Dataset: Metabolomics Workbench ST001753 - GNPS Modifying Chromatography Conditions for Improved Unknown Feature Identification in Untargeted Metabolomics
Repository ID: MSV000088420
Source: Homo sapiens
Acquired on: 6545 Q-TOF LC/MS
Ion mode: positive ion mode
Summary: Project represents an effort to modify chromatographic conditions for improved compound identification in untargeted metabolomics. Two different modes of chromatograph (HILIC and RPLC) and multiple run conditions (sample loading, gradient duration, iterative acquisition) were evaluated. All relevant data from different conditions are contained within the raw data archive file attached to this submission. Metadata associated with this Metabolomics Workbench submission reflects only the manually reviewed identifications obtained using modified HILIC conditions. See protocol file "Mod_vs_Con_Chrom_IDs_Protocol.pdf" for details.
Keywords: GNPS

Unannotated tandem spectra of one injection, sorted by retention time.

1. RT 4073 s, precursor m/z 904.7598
MZ | relative abundance
870.7222 | 10
869.7217 | 48
852.7125 | 5
851.7076 | 26
787.6439 | 4
769.6304 | 14
631.4905 | 5
628.5357 | 23
627.5330 | 100
615.4945 | 6
614.4861 | 4
613.4818 | 48
595.4690 | 5
590.4818 | 4
589.4792 | 25
587.4645 | 9
576.5061 | 13
575.5027 | 73
573.4875 | 4
533.4200 | 10
531.4037 | 42
508.4030 | 4
507.4009 | 35
505.3845 | 6
493.3875 | 4
491.3705 | 11
467.3735 | 14
465.3519 | 4
341.3058 | 9
337.2702 | 5
313.2697 | 7
277.2162 | 10
259.2037 | 4
184.0723 | 85
86.0971 | 4
67.0545 | 4

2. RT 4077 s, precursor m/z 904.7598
MZ | relative abundance
870.7244 | 6
869.7213 | 24
851.7091 | 11
770.6218 | 2
769.6293 | 8
755.6149 | 3
631.4888 | 4
628.5366 | 24
627.5330 | 100
627.4670 | 2
615.4959 | 6
614.4832 | 3
613.4826 | 22
595.4724 | 2
589.4808 | 16
587.4662 | 4
576.5025 | 8
575.5020 | 48
533.4186 | 9
532.4048 | 3
531.4038 | 18
507.4032 | 19
505.3822 | 6
493.3880 | 4
491.3703 | 7
467.3717 | 6
341.3073 | 4
313.2719 | 2
277.2149 | 5
259.2039 | 2
184.0726 | 49
139.1099 | 3
95.0856 | 4
86.0958 | 3
81.0699 | 3
71.0864 | 4

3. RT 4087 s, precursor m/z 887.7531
MZ | relative abundance
853.7164 | 11
852.7151 | 100
834.7039 | 3
628.5359 | 21
627.5338 | 85
599.4941 | 2
598.4888 | 17
597.4853 | 7
596.4771 | 2
583.3148 | 2
574.4883 | 11
573.4825 | 6
572.4725 | 7
571.4691 | 7
570.4553 | 2
569.4582 | 1
361.2696 | 1
343.2615 | 2
342.3067 | 3
341.3043 | 17
317.2430 | 2
311.2538 | 1
283.0177 | 2
269.2260 | 5
262.2218 | 3
261.2186 | 5
259.2030 | 2
243.2115 | 2
219.2081 | 2
203.1758 | 2
189.1620 | 1
149.1323 | 1
119.0840 | 2
95.0851 | 2
81.0702 | 2
46.0652 | 1

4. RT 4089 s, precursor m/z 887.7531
MZ | relative abundance
853.7155 | 11
852.7134 | 100
852.6310 | 1
834.6996 | 5
628.5361 | 21
627.5323 | 84
599.4963 | 1
598.4886 | 16
597.4819 | 5
596.4677 | 3
583.3210 | 1
575.4965 | 3
574.4886 | 14
573.4868 | 8
572.4732 | 8
571.4714 | 5
570.4587 | 2
395.3168 | 1
361.2714 | 2
343.2603 | 3
342.3046 | 2
341.3040 | 17
311.2558 | 1
287.2355 | 3
283.0154 | 2
269.2227 | 5
262.2247 | 4
261.2209 | 8
259.2030 | 2
245.2256 | 2
203.1761 | 1
161.1297 | 1
151.1501 | 1
149.1308 | 2
147.1160 | 2
121.1015 | 2

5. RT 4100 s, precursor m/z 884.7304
MZ | relative abundance
850.7003 | 25
849.6947 | 100
783.6443 | 4
625.5140 | 5
623.4929 | 4
621.4855 | 12
621.4494 | 4
603.5287 | 7
595.4688 | 11
593.4552 | 13
576.5010 | 6
575.5020 | 43
573.4901 | 4
570.4670 | 3
569.4548 | 18
549.4864 | 20
548.4708 | 7
547.4700 | 52
521.4490 | 5
313.2741 | 5
311.2563 | 4
286.2191 | 4
285.2204 | 18
283.2043 | 8
283.0179 | 25
277.2339 | 3
267.2115 | 4
265.1941 | 4
261.2197 | 3
257.1869 | 23
249.1805 | 4
201.1641 | 3
175.1457 | 4
161.1318 | 4
141.1288 | 4
95.0853 | 3

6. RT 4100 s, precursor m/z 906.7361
MZ | relative abundance
906.7276 | 100
889.6838 | 1
871.7309 | 1
629.5437 | 5
628.5367 | 1
611.4619 | 1
610.4495 | 1
609.4555 | 1
595.4700 | 1
589.4791 | 1
577.5170 | 1
277.2151 | 1
185.0779 | 1
184.0722 | 70
133.0977 | 1
98.9820 | 1
86.0957 | 2

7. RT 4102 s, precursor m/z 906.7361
MZ | relative abundance
906.7279 | 100
889.6866 | 1
629.5376 | 3
628.5353 | 1
627.5254 | 1
611.4670 | 1
589.4784 | 1
578.5162 | 1
185.0759 | 1
184.0727 | 58
60.0812 | 1

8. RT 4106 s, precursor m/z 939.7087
MZ | relative abundance
939.7052 | 100
910.5203 | 1
907.5124 | 1
904.7322 | 2
877.6608 | 1
846.1204 | 1
729.0142 | 1
659.4669 | 1
657.5294 | 1
626.5199 | 1
623.4893 | 1
602.5134 | 1
578.5233 | 1
494.3698 | 1
493.1633 | 1
351.9665 | 1
204.1435 | 1
184.0722 | 13
155.1051 | 1
138.1027 | 1
121.1001 | 1
46.0652 | 9

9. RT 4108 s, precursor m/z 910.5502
MZ | relative abundance
910.5483 | 100
876.7154 | 2
875.7108 | 20
857.7032 | 1
651.5289 | 1
650.5169 | 7
649.5164 | 2
648.5049 | 1
647.5001 | 2
628.5335 | 2
621.4838 | 2
601.5174 | 1
599.5009 | 3
597.4847 | 1
595.4647 | 3
593.4574 | 2
574.4952 | 1
573.4872 | 11
559.4623 | 1
547.4707 | 2
341.3056 | 1
337.2711 | 2
311.2342 | 1
309.2213 | 1
285.2216 | 2
284.0207 | 3
283.0177 | 13
263.2349 | 2
261.2172 | 1
259.2035 | 3
257.1862 | 1
207.2099 | 1
205.1226 | 1
184.0708 | 2
72.0897 | 1
46.0656 | 2

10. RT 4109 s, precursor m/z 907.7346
MZ | relative abundance
907.7304 | 100
890.6909 | 1
630.5416 | 1
628.5312 | 1
616.4841 | 1
609.4532 | 1
598.4877 | 1
575.4955 | 1
547.4687 | 1
339.2839 | 1
286.9911 | 1
268.1479 | 1
217.1930 | 1
185.0759 | 5
184.0721 | 56
125.0015 | 1
98.9822 | 1
89.1162 | 1
86.0968 | 1
46.0662 | 1

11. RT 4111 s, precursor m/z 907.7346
MZ | relative abundance
907.7316 | 100
879.6493 | 1
873.7307 | 1
861.6453 | 1
630.5486 | 1
629.5417 | 1
628.5245 | 1
617.5040 | 1
598.4932 | 1
359.2572 | 1
333.2047 | 1
313.2705 | 1
286.9878 | 2
283.0134 | 1
221.1517 | 1
186.0775 | 1
185.0738 | 4
184.0726 | 51
86.0972 | 1

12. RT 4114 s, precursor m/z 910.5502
MZ | relative abundance
910.5472 | 100
876.7121 | 2
875.7106 | 25
650.5168 | 9
649.5164 | 2
628.5372 | 2
627.5300 | 1
621.4896 | 2
601.5151 | 1
599.4985 | 5
597.4845 | 2
595.4688 | 6
593.5108 | 1
593.4542 | 2
574.4888 | 1
573.4855 | 18
571.4727 | 1
547.4677 | 2
519.4271 | 1
339.2903 | 1
337.2751 | 1
315.2315 | 1
285.2219 | 4
284.0215 | 2
283.0186 | 18
267.2080 | 1
259.2041 | 4
243.2054 | 1
241.1929 | 2
239.1786 | 1
184.0724 | 1
175.1452 | 1
163.1480 | 1
105.0711 | 1
81.0705 | 1
79.0537 | 1

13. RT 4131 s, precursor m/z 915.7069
MZ | relative abundance
915.7028 | 100
881.7371 | 1
880.7349 | 22
879.7191 | 1
867.6949 | 1
853.7128 | 1
852.7107 | 1
769.6075 | 1
699.4510 | 1
655.5554 | 1
633.4422 | 1
628.5400 | 1
613.4779 | 1
602.5088 | 1
601.4970 | 1
600.5013 | 4
599.4929 | 2
598.4878 | 1
597.4685 | 1
595.4648 | 1
530.4123 | 1
468.3946 | 1
359.1535 | 1
343.2187 | 1
338.2733 | 1
316.2720 | 1
309.2170 | 1
305.2427 | 1
293.2057 | 1
262.2158 | 1
259.2372 | 1
257.1876 | 1
158.1040 | 1
157.0990 | 1
71.0847 | 1
46.0652 | 7

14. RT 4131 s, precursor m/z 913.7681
MZ | relative abundance
879.7309 | 13
878.7283 | 100
877.7283 | 1
860.7134 | 3
653.5423 | 1
600.5040 | 8
599.4988 | 3
598.4887 | 14
597.4868 | 6
596.4716 | 3
595.4698 | 1
338.2733 | 2
337.2704 | 2
263.2336 | 1
262.2255 | 2
261.2205 | 5
243.2086 | 1
123.1168 | 1
46.0658 | 1

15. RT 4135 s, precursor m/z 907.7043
MZ | relative abundance
907.6999 | 100
872.7325 | 1
860.5639 | 1
631.5521 | 1
630.5500 | 4
629.5369 | 1
590.4803 | 1
580.5294 | 1
578.5226 | 1
577.5136 | 1
561.4689 | 1
493.3827 | 1
363.2050 | 1
340.2906 | 1
333.2025 | 1
286.9872 | 2
283.0184 | 1
185.0732 | 1
184.0724 | 7
147.1157 | 1
88.1113 | 1

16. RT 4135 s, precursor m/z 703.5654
MZ | relative abundance
703.5623 | 100
335.2183 | 7
184.0727 | 10

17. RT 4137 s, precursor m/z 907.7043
MZ | relative abundance
907.6995 | 100
873.6868 | 1
660.9196 | 1
630.5516 | 2
629.5478 | 1
626.4971 | 1
595.4550 | 1
590.4834 | 1
578.5159 | 1
562.4574 | 1
543.4878 | 1
493.3868 | 1
341.3018 | 1
333.2013 | 1
320.2226 | 1
286.9875 | 1
184.0718 | 7
137.1309 | 1
109.1008 | 1

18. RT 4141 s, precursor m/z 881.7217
MZ | relative abundance
881.7165 | 100
865.6761 | 1
604.5391 | 1
590.4868 | 1
552.5053 | 2
468.3719 | 1
185.0749 | 6
184.0726 | 55
104.1061 | 1
86.0959 | 1
56.0500 | 1

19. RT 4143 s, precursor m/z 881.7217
MZ | relative abundance
881.7168 | 100
865.6829 | 1
846.7274 | 1
627.5293 | 1
604.5335 | 2
590.4756 | 2
552.5074 | 1
551.4971 | 1
508.4016 | 1
507.3971 | 1
467.3701 | 1
277.2171 | 1
185.0759 | 8
184.0724 | 59

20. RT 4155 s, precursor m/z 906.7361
MZ | relative abundance
906.7282 | 100
872.7357 | 2
871.7379 | 9
853.7218 | 3
771.6464 | 1
630.5474 | 2
629.5469 | 10
628.5340 | 1
627.5280 | 1
616.4941 | 2
615.4970 | 9
597.4934 | 1
591.4958 | 1
590.4895 | 1
589.4811 | 9
579.5272 | 1
578.5239 | 2
577.5190 | 10
575.4980 | 1
533.4131 | 1
507.4023 | 1
505.3831 | 1
493.3900 | 4
491.3692 | 1
467.3723 | 4
351.2506 | 1
342.3025 | 1
277.2169 | 3
275.1967 | 1
265.2487 | 1
259.2036 | 1
185.0757 | 1
184.0726 | 49
139.1131 | 1
86.0970 | 1
74.0979 | 2

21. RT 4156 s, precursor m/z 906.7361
MZ | relative abundance
906.7291 | 100
888.7587 | 1
872.7396 | 2
871.7385 | 9
853.7195 | 3
771.6461 | 1
747.6041 | 1
633.5090 | 1
630.5493 | 1
629.5494 | 8
628.5308 | 1
627.5325 | 1
616.5023 | 2
615.4939 | 14
597.4973 | 1
590.4854 | 1
589.4813 | 9
578.5181 | 2
577.5182 | 9
571.4684 | 1
533.4172 | 3
507.4022 | 2
493.3885 | 3
467.3721 | 5
451.3765 | 1
429.0817 | 1
356.0712 | 1
355.0703 | 1
295.2256 | 1
277.2145 | 4
201.1616 | 1
185.0734 | 1
184.0727 | 47
139.1105 | 1
124.9997 | 2
60.0809 | 1

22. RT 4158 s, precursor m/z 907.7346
MZ | relative abundance
873.7442 | 5
872.7397 | 29
854.7330 | 8
748.6072 | 5
651.4628 | 4
631.5550 | 3
630.5515 | 12
628.5416 | 5
627.4462 | 4
617.5117 | 9
616.5042 | 23
615.4989 | 12
597.4861 | 3
590.4834 | 17
589.4828 | 15
579.5293 | 8
578.5191 | 23
577.5170 | 21
572.4719 | 4
533.4175 | 6
508.4054 | 9
494.3889 | 9
493.3807 | 5
468.3780 | 5
467.3752 | 5
429.0870 | 4
355.0708 | 5
333.2027 | 4
283.0150 | 5
278.2154 | 5
277.2155 | 11
259.2045 | 8
185.0764 | 14
184.0720 | 100
139.1092 | 4
111.1154 | 3

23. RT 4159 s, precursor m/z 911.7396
MZ | relative abundance
911.7305 | 100
877.7275 | 25
876.7148 | 14
651.5330 | 2
629.5517 | 1
627.2801 | 1
622.4880 | 1
620.4727 | 2
601.5148 | 2
599.4991 | 2
597.4830 | 2
596.4758 | 2
595.4750 | 4
577.5092 | 1
576.5070 | 14
575.5046 | 7
574.4890 | 3
573.4914 | 3
548.4716 | 1
547.4658 | 1
338.2770 | 1
335.2199 | 1
313.2763 | 1
291.2081 | 1
286.2251 | 1
285.2165 | 1
284.2090 | 2
283.2054 | 3
283.0188 | 10
265.1910 | 1
259.2063 | 1
241.1940 | 1
203.0488 | 1
135.1189 | 1
109.1011 | 1
95.0826 | 1

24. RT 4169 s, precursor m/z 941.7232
MZ | relative abundance
941.7193 | 100
878.7316 | 1
74.0964 | 1
67.0532 | 1
46.0654 | 12

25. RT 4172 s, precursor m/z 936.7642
MZ | relative abundance
902.7289 | 26
901.7255 | 96
883.7184 | 3
831.6485 | 2
647.5083 | 3
645.4858 | 7
637.4828 | 2
623.4993 | 11
622.4893 | 3
621.4851 | 15
619.5288 | 3
619.4700 | 8
601.5145 | 6
600.5037 | 17
599.5016 | 100
597.4826 | 10
576.4960 | 2
575.5010 | 10
574.4912 | 5
573.4822 | 16
337.2728 | 4
313.2689 | 3
311.2367 | 3
293.2211 | 4
285.2205 | 10
283.2028 | 3
267.2101 | 4
235.1390 | 3
213.1530 | 2
213.1253 | 3
201.1615 | 3
175.1475 | 7
149.1332 | 4
81.0676 | 3
57.0692 | 2
46.0658 | 11

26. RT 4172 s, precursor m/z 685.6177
MZ | relative abundance
685.6163 | 6
524.4695 | 1
497.4517 | 3
496.4418 | 48
495.4395 | 8
469.4107 | 9
468.4114 | 100
467.4073 | 41
441.3857 | 3
440.3800 | 65
439.3762 | 30
412.3472 | 44
411.3451 | 27
369.3495 | 1
211.2063 | 1
184.1782 | 3
183.1749 | 3
156.1431 | 1
155.1423 | 2
137.1307 | 1
124.1185 | 1
123.1128 | 1
111.1172 | 1
109.0985 | 3
95.0847 | 2
82.0725 | 2
71.0856 | 6
57.0699 | 4
55.0535 | 1

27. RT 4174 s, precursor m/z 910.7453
MZ | relative abundance
893.7210 | 3
876.7114 | 21
875.7100 | 71
650.5179 | 13
649.5159 | 3
628.5343 | 5
621.4857 | 9
620.4736 | 7
619.4710 | 19
597.4861 | 4
595.4704 | 15
593.4531 | 5
576.5068 | 19
575.5026 | 100
573.4850 | 16
550.4907 | 8
549.4871 | 61
432.0803 | 3
313.2739 | 8
309.2198 | 15
291.2068 | 4
285.2181 | 4
284.0222 | 4
283.2058 | 20
283.0186 | 34
265.1910 | 3
261.2174 | 3
199.1482 | 10
197.0799 | 13
185.1304 | 4
157.0991 | 3
147.1152 | 4
135.1154 | 5
121.1010 | 7
109.1001 | 4
81.0705 | 4

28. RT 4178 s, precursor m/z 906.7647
MZ | relative abundance
872.7444 | 11
871.7378 | 53
854.7409 | 4
853.7289 | 17
771.6395 | 8
747.6133 | 4
731.6172 | 5
633.5068 | 10
630.5519 | 9
629.5459 | 42
627.5327 | 5
616.4999 | 8
615.4976 | 75
607.4896 | 5
590.4786 | 4
589.4816 | 58
578.5224 | 9
577.5167 | 100
534.4185 | 8
533.4176 | 33
507.4020 | 44
505.3817 | 4
494.3899 | 10
493.3878 | 45
491.3755 | 4
477.3904 | 5
467.3720 | 42
451.3765 | 5
429.0886 | 13
355.0679 | 6
339.2912 | 6
277.2142 | 30
247.2417 | 4
221.0816 | 5
184.0721 | 77
139.1116 | 8

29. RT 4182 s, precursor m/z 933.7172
MZ | relative abundance
933.7145 | 100
898.7563 | 1
880.7554 | 1
653.4722 | 1
617.5139 | 1
615.4857 | 1
614.4901 | 1
604.5316 | 1
577.5168 | 1
494.3878 | 1
493.3887 | 1
399.3280 | 1
313.2082 | 1
286.9890 | 1
277.2155 | 1
185.0779 | 1
184.0724 | 1
139.1121 | 1
88.1117 | 1
60.0796 | 1
46.0656 | 2

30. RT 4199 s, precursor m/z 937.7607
MZ | relative abundance
903.7358 | 33
902.7295 | 100
626.5218 | 3
624.5060 | 6
623.5027 | 5
622.4866 | 11
621.4860 | 8
620.4760 | 10
602.5184 | 34
601.5141 | 35
600.5074 | 39
599.4995 | 20
598.4948 | 4
576.5068 | 4
575.5017 | 5
574.4858 | 6
573.4797 | 4
338.2798 | 3
337.2703 | 5
335.2202 | 5
312.2361 | 4
310.2246 | 4
286.2231 | 5
285.2184 | 13
284.2067 | 4
283.2055 | 14
271.2370 | 3
268.2115 | 5
267.2098 | 8
261.2204 | 4
229.1867 | 4
201.1635 | 6
131.0859 | 4
95.0846 | 7
67.0530 | 4
41.0392 | 4

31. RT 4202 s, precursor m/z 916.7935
MZ | relative abundance
916.7873 | 26
898.7803 | 2
881.7458 | 13
880.7407 | 1
854.7268 | 3
854.6408 | 1
853.7221 | 13
853.6562 | 1
781.5576 | 1
637.2457 | 1
620.4904 | 1
601.5009 | 2
600.5029 | 3
599.4975 | 3
598.4944 | 2
597.4861 | 4
575.5023 | 4
573.4833 | 3
571.4648 | 3
529.3608 | 1
342.2124 | 1
317.2073 | 1
262.2220 | 1
261.2181 | 4
243.2097 | 1
239.1778 | 1
137.1299 | 1
83.0831 | 1
74.0955 | 1
47.0711 | 2
46.0654 | 100

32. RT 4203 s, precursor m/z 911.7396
MZ | relative abundance
911.7275 | 100
877.7256 | 43
876.7128 | 6
859.7128 | 2
652.5338 | 1
651.5303 | 3
649.5182 | 1
629.5393 | 2
629.4758 | 4
601.5157 | 6
599.5031 | 3
597.4847 | 4
595.4690 | 4
593.5163 | 1
575.4940 | 3
573.4828 | 1
550.4919 | 5
549.4888 | 3
548.4707 | 1
337.2717 | 1
335.2186 | 1
310.2263 | 2
309.2202 | 1
291.2058 | 1
285.2327 | 1
283.0175 | 12
267.2048 | 1
259.2041 | 4
241.1933 | 2
209.1301 | 1
175.1471 | 1
173.1328 | 1
171.1129 | 1
133.1019 | 1
123.1144 | 1
117.0727 | 1

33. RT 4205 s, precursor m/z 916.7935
MZ | relative abundance
916.7913 | 29
882.7485 | 1
881.7461 | 10
879.7301 | 1
854.7289 | 3
853.7246 | 13
835.7188 | 1
755.4291 | 1
631.4827 | 1
619.4933 | 1
599.4971 | 2
597.4807 | 3
575.5048 | 6
573.4894 | 4
321.1877 | 1
275.1924 | 1
261.2197 | 4
136.1231 | 1
46.0654 | 100

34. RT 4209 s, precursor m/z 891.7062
MZ | relative abundance
891.7027 | 100
857.7382 | 1
856.7354 | 23
854.7205 | 1
838.7176 | 1
798.7346 | 1
631.5523 | 4
630.5417 | 1
629.5484 | 1
613.4883 | 1
612.4711 | 1
611.4648 | 7
602.5115 | 1
601.5117 | 1
600.4963 | 2
599.4966 | 8
598.4911 | 1
587.4666 | 1
578.5091 | 1
577.5081 | 2
576.4949 | 1
575.4948 | 1
574.4855 | 2
573.4772 | 1
572.4726 | 1
343.2183 | 1
314.2689 | 2
287.2393 | 1
277.2068 | 1
275.1987 | 3
261.2180 | 2
260.2035 | 1
259.1957 | 1
235.1665 | 1
219.1666 | 1
57.0695 | 1

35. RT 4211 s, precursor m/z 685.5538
MZ | relative abundance
685.5520 | 100
552.5035 | 3
439.3759 | 1
412.3499 | 8
411.3451 | 4
381.3142 | 4
369.3504 | 1
318.2104 | 1
317.2080 | 11
299.1955 | 1

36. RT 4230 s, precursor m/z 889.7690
MZ | relative abundance
855.7326 | 9
854.7306 | 100
853.7318 | 1
836.7158 | 4
756.6352 | 1
742.5908 | 1
630.5532 | 4
629.5464 | 16
600.5067 | 1
599.5038 | 2
598.4890 | 18
597.4871 | 8
576.5060 | 13
575.5019 | 9
574.4927 | 7
573.4815 | 3
572.4714 | 2
571.4716 | 2
337.2715 | 1
317.2437 | 1
317.2070 | 1
262.2243 | 2
261.2196 | 6
259.2050 | 3
243.2101 | 2
233.2263 | 1
193.1946 | 1

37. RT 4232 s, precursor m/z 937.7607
MZ | relative abundance
903.7395 | 47
902.7294 | 99
655.4760 | 4
647.5005 | 4
646.4908 | 10
622.4865 | 15
621.4879 | 15
620.4709 | 8
619.4704 | 5
603.5311 | 7
602.5184 | 28
601.5154 | 17
600.5115 | 7
599.5004 | 11
577.5008 | 11
576.5065 | 100
575.5020 | 43
574.4930 | 3
573.4902 | 4
339.2855 | 6
335.2162 | 4
313.2722 | 5
312.2382 | 5
310.2208 | 13
309.2203 | 28
292.2130 | 5
291.2102 | 6
287.2385 | 3
285.2173 | 4
284.2080 | 5
283.2058 | 10
265.1913 | 4
199.1458 | 8
109.1007 | 4
81.0700 | 4
46.0663 | 5

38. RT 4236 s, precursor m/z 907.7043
MZ | relative abundance
907.7002 | 100
891.6988 | 1
872.7343 | 1
651.4529 | 1
630.5473 | 3
629.5455 | 1
625.4464 | 1
611.4612 | 1
599.5049 | 1
578.5128 | 1
333.2015 | 2
289.8505 | 1
286.9869 | 1
281.0045 | 1
277.2102 | 1
184.0715 | 4
104.1082 | 1
89.0603 | 1
81.0701 | 1

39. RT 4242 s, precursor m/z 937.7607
MZ | relative abundance
903.7403 | 36
902.7297 | 54
647.5005 | 5
646.4906 | 8
625.5104 | 2
624.4951 | 2
622.4903 | 7
621.4872 | 4
620.4760 | 4
602.5186 | 17
601.5147 | 8
600.5047 | 3
599.5027 | 5
577.5039 | 7
576.5057 | 100
575.4996 | 44
574.4883 | 4
573.4853 | 5
339.2868 | 7
313.2735 | 5
310.2256 | 8
309.2203 | 8
292.2120 | 3
291.2046 | 3
287.2348 | 3
285.2190 | 5
283.2047 | 5
268.2156 | 4
267.2106 | 5
261.2242 | 3
171.1149 | 3
145.0991 | 4
135.1172 | 2
81.0705 | 3
71.0487 | 3
46.0653 | 3

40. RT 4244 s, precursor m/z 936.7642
MZ | relative abundance
902.7267 | 7
901.7249 | 37
647.5010 | 2
645.4857 | 9
621.4880 | 9
619.4674 | 3
617.4562 | 1
602.5247 | 3
601.5203 | 5
599.4998 | 3
576.5072 | 12
575.5018 | 100
573.4863 | 3
571.4506 | 2
523.3715 | 2
337.2726 | 2
313.2741 | 2
309.2192 | 14
291.2088 | 4
285.2157 | 2
283.2019 | 2
267.2068 | 2
263.2372 | 1
223.1466 | 2
213.1646 | 4
209.1322 | 1
201.1625 | 2
181.1015 | 2
173.1304 | 3
171.1152 | 2
161.1288 | 2
135.1152 | 2
109.1000 | 3
107.0851 | 2
83.0850 | 2
46.0655 | 3
